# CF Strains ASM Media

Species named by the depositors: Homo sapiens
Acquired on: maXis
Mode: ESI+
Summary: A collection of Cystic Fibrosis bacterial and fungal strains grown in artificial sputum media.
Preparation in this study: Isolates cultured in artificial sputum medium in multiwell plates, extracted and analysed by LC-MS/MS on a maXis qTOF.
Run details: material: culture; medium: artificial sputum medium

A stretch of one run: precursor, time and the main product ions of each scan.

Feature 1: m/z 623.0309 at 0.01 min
ProductMz	125.9915	204.9710	228.9780	246.9159	269.9329	270.0060	270.9901	274.9372	290.9221	292.9247	331.9514	332.9364	372.9503	393.9715	411.9853	413.9764	415.9731	455.9906	457.9812	475.9924	477.9909	540.0073	541.0056	542.0108	558.0178	559.0161	602.0266	623.0315
height	76	150	84	75	140	88	161	105	186	88	97	117	88	289	83	233	478	105	86	251	679	783	184	96	325	91	79	999

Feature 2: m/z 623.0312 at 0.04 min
ProductMz	186.9674	227.9863	241.9465	247.9915	269.9414	274.9263	289.9429	331.9557	333.9467	353.9542	356.9674	371.9697	393.9721	394.9771	413.9776	415.0289	415.9697	455.9885	457.9735	475.9941	477.9895	478.0991	493.9890	540.0048	541.0081	558.0162	559.0361	623.0285
height	73	88	74	68	169	91	73	179	85	72	76	100	290	89	206	70	171	230	77	316	543	75	75	887	139	500	80	999

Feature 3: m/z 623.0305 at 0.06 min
ProductMz	186.7892	191.9593	250.9096	250.9744	287.9430	289.9395	290.0157	290.9279	292.9225	331.9530	333.9415	351.9595	354.9479	391.9679	393.9698	413.9801	415.9735	455.9865	457.9829	475.9951	477.9914	540.0059	541.0060	542.0087	554.5775	558.0188	598.3204	623.0319
height	67	120	69	85	92	67	67	96	84	144	175	158	70	90	298	150	189	138	114	449	670	999	149	68	68	384	72	805

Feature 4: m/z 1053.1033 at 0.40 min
ProductMz	132.1019	354.1161	922.0090	923.0062	924.0119
height	148	48	999	331	49

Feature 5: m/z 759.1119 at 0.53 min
ProductMz	121.0635	122.0680	138.0916	139.0962	210.0867	226.0217	355.1334	418.9611	429.1577	436.9054	439.0937	441.0286	622.0298	623.0354	624.0347	689.1318
height	482	63	235	58	49	47	44	43	49	42	43	43	999	181	46	43

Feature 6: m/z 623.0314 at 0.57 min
ProductMz	106.0446	190.9746	191.9731	204.9722	247.9275	249.9865	250.9157	268.9977	287.9510	289.9422	291.9387	331.9547	333.9443	353.9568	393.9678	395.9651	413.9722	415.9660	455.9818	456.9890	457.9821	458.0423	475.9975	477.9857	540.0056	558.0187	559.0118	623.0338
height	77	79	82	95	82	79	93	129	145	106	103	92	87	169	254	104	143	142	175	86	80	83	177	432	999	271	181	944

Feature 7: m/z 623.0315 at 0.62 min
ProductMz	105.9839	191.9566	227.9836	268.9848	270.9313	289.9407	292.8341	312.0141	331.9541	332.9911	334.9321	351.9620	352.9435	373.9572	391.9807	393.9710	395.9669	413.9752	415.9695	440.8117	455.9871	457.9961	475.9927	477.9883	540.0067	541.0001	558.0155	623.0311
height	70	71	88	69	77	98	70	98	204	86	85	108	99	139	108	229	83	110	85	73	315	134	237	594	979	147	414	999

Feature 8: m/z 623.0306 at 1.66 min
ProductMz	125.9991	247.9314	269.9311	289.9407	290.9262	291.9390	311.9474	331.9495	333.0057	333.9438	351.9637	371.9585	391.9770	393.9652	394.9794	413.9752	415.9713	455.9878	457.0009	457.9839	475.9938	476.9846	477.9865	478.9926	540.0059	558.0144	602.0209	623.0320
height	81	81	74	135	105	76	81	156	73	76	73	86	104	241	83	100	97	114	96	79	233	86	390	156	826	280	116	999

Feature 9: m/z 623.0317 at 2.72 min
ProductMz	125.9906	146.0056	168.0006	246.9150	262.8839	289.9441	290.9254	333.9492	351.9636	353.0275	353.9558	392.2263	393.9682	394.9672	413.9798	415.9755	444.2278	457.9724	462.1526	475.9945	477.9899	478.9970	500.9859	540.0050	541.0102	558.0162	559.0211	623.0311
height	92	102	152	91	103	105	93	128	130	95	140	105	282	206	220	243	92	112	93	307	333	137	92	992	162	271	116	999

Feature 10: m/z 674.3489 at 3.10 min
ProductMz	105.0358	114.0319	115.0978	143.0794	147.0752	169.0949	207.0968	217.0876	221.0585	233.1315	241.1341	244.1289	245.1338	262.1274	331.1255	359.1566	372.0974	393.2192	401.1622	413.2703	416.1666	458.2145	464.2068	504.3286	546.4529	594.2916	596.2364	674.3584
height	123	131	161	151	182	228	147	149	141	125	137	999	236	135	125	380	198	123	127	168	127	204	133	125	123	131	129	170

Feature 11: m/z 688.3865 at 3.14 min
ProductMz	102.0544	120.1249	143.0838	143.1376	171.1164	181.0929	201.1246	206.1397	213.9002	214.1553	227.0991	229.1407	256.1347	282.1490	284.1979	298.1374	304.1506	305.1584	339.1702	341.1476	343.1601	361.1711	444.2104	462.2145	463.2209	587.3102	634.3424	688.3809
height	140	126	165	136	126	132	202	138	138	196	153	157	345	130	134	157	999	208	204	149	221	353	229	312	149	155	136	171

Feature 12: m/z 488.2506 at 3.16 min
ProductMz	84.0832	86.0960	102.0584	112.0390	124.0897	145.1088	160.0908	170.0632	183.1191	186.0892	186.1297	187.0874	188.9747	199.0692	203.0632	203.1034	204.1050	217.0751	217.1326	225.0786	242.1359	245.1164	246.1147	258.1594	286.1535	294.1454	305.1458	363.1236
height	46	55	48	44	45	44	46	48	49	46	78	58	55	55	44	999	57	70	80	45	91	185	98	220	137	44	48	49

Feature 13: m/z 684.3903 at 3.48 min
ProductMz	133.0707	136.0754	155.0776	156.9447	186.1676	195.0730	197.1245	215.1356	230.1123	243.1329	244.1351	253.1963	287.0966	325.1947	355.1634	356.2187	357.2183	398.2054	435.7387	455.2805	473.0621	513.2647	519.1676	610.2580	623.0362	636.2558	681.3010	682.3475
height	127	123	158	148	133	119	172	133	999	639	129	117	115	127	142	493	129	131	117	190	119	119	127	131	123	129	146	194

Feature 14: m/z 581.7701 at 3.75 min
ProductMz	79.0038	84.0778	85.0319	120.0796	144.0475	162.0586	173.1436	174.1232	187.7714	203.1006	217.0825	258.1547	260.0972	267.1297	271.1343	301.1723	302.1632	321.1342	322.1372	341.1760	351.4310	393.2627	452.1862	472.9024	517.2538	521.2285	537.2405	548.2808
height	145	163	193	220	186	145	137	160	145	999	158	139	139	165	143	154	154	190	169	250	180	160	171	141	212	156	175	143

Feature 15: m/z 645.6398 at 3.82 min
ProductMz	120.0804	136.1335	155.0915	185.1683	207.0995	242.1465	244.1285	254.1559	256.0895	256.1298	278.1180	300.1212	312.1512	313.1811	325.1542	328.1519	340.1976	341.2135	361.1729	377.0581	403.1637	408.8473	409.6998	438.2240	465.7283	504.9765	626.1931	644.0148
height	256	157	155	148	302	293	168	159	157	138	138	150	242	182	157	143	150	235	999	152	171	152	145	152	173	148	166	268

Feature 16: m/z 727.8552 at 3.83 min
ProductMz	86.0985	116.0660	231.1356	231.1681	232.1657	236.1443	249.1577	263.1378	271.1508	298.1306	314.1880	321.0714	330.2329	338.1269	355.0682	356.0626	377.0430	377.2329	395.0619	407.1970	455.7101	532.2670	534.9486	554.2317	648.0081	677.3068	717.2959	718.8459
height	106	106	137	165	113	117	113	133	110	110	106	101	115	111	304	113	999	178	101	126	108	108	106	113	102	108	102	110

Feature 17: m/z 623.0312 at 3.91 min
ProductMz	99.0782	129.1040	136.0779	203.1199	229.1520	233.0720	284.1841	287.9429	309.9495	329.9516	352.9406	375.9665	383.2188	393.9726	394.9597	395.9598	413.9762	455.9865	458.9962	466.2689	475.9919	477.9879	478.9865	540.0057	541.0101	558.0135	561.0710	623.0343
height	107	150	113	151	141	105	114	169	133	130	123	120	176	419	127	127	286	380	117	107	328	541	138	870	169	397	111	999

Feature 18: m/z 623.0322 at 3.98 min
ProductMz	136.0729	160.0430	184.1095	197.1319	246.9192	269.9365	274.9273	303.9697	331.9475	372.0874	393.9672	395.9653	413.9791	414.9678	415.9738	446.4725	455.9857	457.9776	475.9961	476.9869	477.9883	540.0087	541.0073	558.0167	567.6017	572.1335	621.2532	623.0314
height	115	99	103	110	151	102	103	105	181	113	181	108	253	120	100	133	291	200	273	120	583	999	252	382	109	106	110	975

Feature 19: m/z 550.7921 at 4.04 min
ProductMz	86.0958	115.9589	116.0681	120.0785	122.0235	136.0750	154.0521	155.0798	159.0909	201.0880	201.1184	209.0151	213.0879	217.1371	230.1134	230.1558	231.1131	235.1436	240.1704	252.0338	252.1336	337.2221	338.2424	360.1975	365.2179	496.2589	500.2435	512.2911
height	76	117	186	93	77	187	84	129	74	81	81	84	140	132	999	81	103	148	129	75	94	157	127	89	130	76	73	84

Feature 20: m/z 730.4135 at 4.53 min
ProductMz	80.9844	120.0792	136.0778	159.0931	160.0952	199.1750	200.1869	201.1218	213.1624	215.1426	243.1297	261.1177	272.1761	300.1693	309.2359	356.2175	358.2158	367.2222	413.2549	429.2151	430.2162	431.2154	538.3192	542.2997	543.3006	544.2975	602.8464	655.3906
height	152	176	157	638	155	246	202	148	162	209	197	152	422	284	166	249	166	160	174	999	192	206	155	190	279	155	176	277

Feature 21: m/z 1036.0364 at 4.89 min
ProductMz	115.0378	136.0756	180.0753	216.1038	233.0753	331.1693	340.1794	412.1661	413.2594	477.7827	482.2555	561.2596	602.2320	634.9085	641.1246	673.3139	698.9517	703.2994	758.9304	788.7926	790.2980	908.9003	920.0872	922.0117	943.9934	944.9964	961.9711	1005.6380
height	163	111	104	94	85	109	94	97	99	99	111	102	128	120	128	109	128	90	111	87	92	104	111	90	999	130	97	92

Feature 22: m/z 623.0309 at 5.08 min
ProductMz	174.0445	185.0600	191.9566	203.9762	267.9425	287.9440	291.9411	302.7578	331.9551	333.9558	351.9651	353.9549	387.2426	393.9689	413.9770	415.9695	438.0822	455.9950	457.9805	475.9978	477.9884	496.0374	540.0058	541.0212	558.0153	582.8753	619.6042	623.0298
height	78	76	73	81	79	85	117	81	75	86	99	112	73	123	182	93	78	139	94	224	356	75	717	126	289	85	81	999

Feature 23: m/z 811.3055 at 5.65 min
ProductMz	181.0849	216.8788	265.2519	267.1297	268.1248	308.2126	337.2378	345.1061	389.3933	408.1400	409.1570	424.4354	425.1353	425.1986	425.2877	425.3152	426.1415	426.1988	426.2556	427.1467	455.8500	467.3081	487.1963	503.3249	541.0068	568.0801	601.0029	684.9587
height	72	58	64	78	63	64	82	64	68	63	57	63	999	109	95	58	201	89	64	75	74	109	68	79	70	59	71	64

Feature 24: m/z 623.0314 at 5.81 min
ProductMz	67.0414	125.9923	168.9785	184.9518	206.9709	250.9681	269.9342	283.2813	283.3066	289.9385	336.9504	343.1360	351.9540	353.9558	393.9752	395.9698	415.9734	453.1862	455.9888	475.9949	477.1307	477.9850	540.0052	540.0684	540.9988	541.0712	558.0110	623.0299
height	116	111	103	99	107	91	133	134	102	99	219	97	217	175	190	146	170	94	184	315	136	269	678	155	243	93	205	999

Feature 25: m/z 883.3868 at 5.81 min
ProductMz	86.0947	212.0695	280.1769	298.1379	417.1647	453.1892	454.1913	455.1901	538.5680	782.9991
height	45	42	45	59	42	999	314	111	41	41

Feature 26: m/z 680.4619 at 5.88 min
ProductMz	123.1106	188.9610	213.9612	244.1595	248.8064	252.2390	268.1021	303.1800	311.1749	324.8939	363.9421	364.2228	367.0584	375.1921	402.8363	413.2562	433.9980	434.9012	457.1709	469.1276	478.1084	483.8280	527.1063	591.0399	620.0301	623.0482	634.3173	680.4697
height	225	247	199	234	242	225	195	255	225	229	177	186	173	182	177	208	221	199	195	177	212	212	195	294	234	216	277	999

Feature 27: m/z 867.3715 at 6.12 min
ProductMz	252.0684	412.0526	437.1954	453.1658	453.2234	454.1674	455.1684	456.1703
height	46	48	161	999	57	497	129	43

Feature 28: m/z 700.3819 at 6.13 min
ProductMz	115.0552	147.0596	151.9693	164.9307	184.0744	268.2679	283.8657	284.1638	284.1873	286.1808	287.1796	287.7404	290.7085	301.0170	367.9652	381.9953	434.0474	437.1932	438.1928	439.1984	528.8371	553.1087	563.4855	566.2809	571.0734	573.1179	599.7411	662.1871
height	102	86	86	88	135	102	72	107	139	999	442	72	76	102	88	84	74	362	283	100	117	80	100	92	88	78	76	107

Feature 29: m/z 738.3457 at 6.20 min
ProductMz	119.0836	130.9991	185.0752	185.1710	283.0626	287.1373	316.1112	324.1350	325.3241	338.2608	339.3072	361.1074	397.0800	414.2631	435.9383	437.1922	438.1976	439.1980	453.1633	471.2657	497.0167	508.9599	600.6669	640.8577	644.0045	644.0621	679.0410
height	51	62	51	45	49	42	44	52	41	59	41	40	40	42	46	999	414	101	50	46	42	42	42	44	64	45	52

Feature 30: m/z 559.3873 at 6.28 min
ProductMz	82.0739	99.0287	110.0594	142.1286	149.0940	155.0109	157.1341	192.0145	196.0265	200.1307	214.9131	219.1181	240.1290	270.1844	271.1879	272.2009	272.2414	272.2942	273.2002	273.2397	288.1958	289.2012	378.2439	407.7345	419.0549	437.1924	486.1657	557.3431
height	50	46	49	40	51	51	42	48	56	43	43	49	41	237	100	888	54	46	205	41	999	128	42	41	41	61	44	44
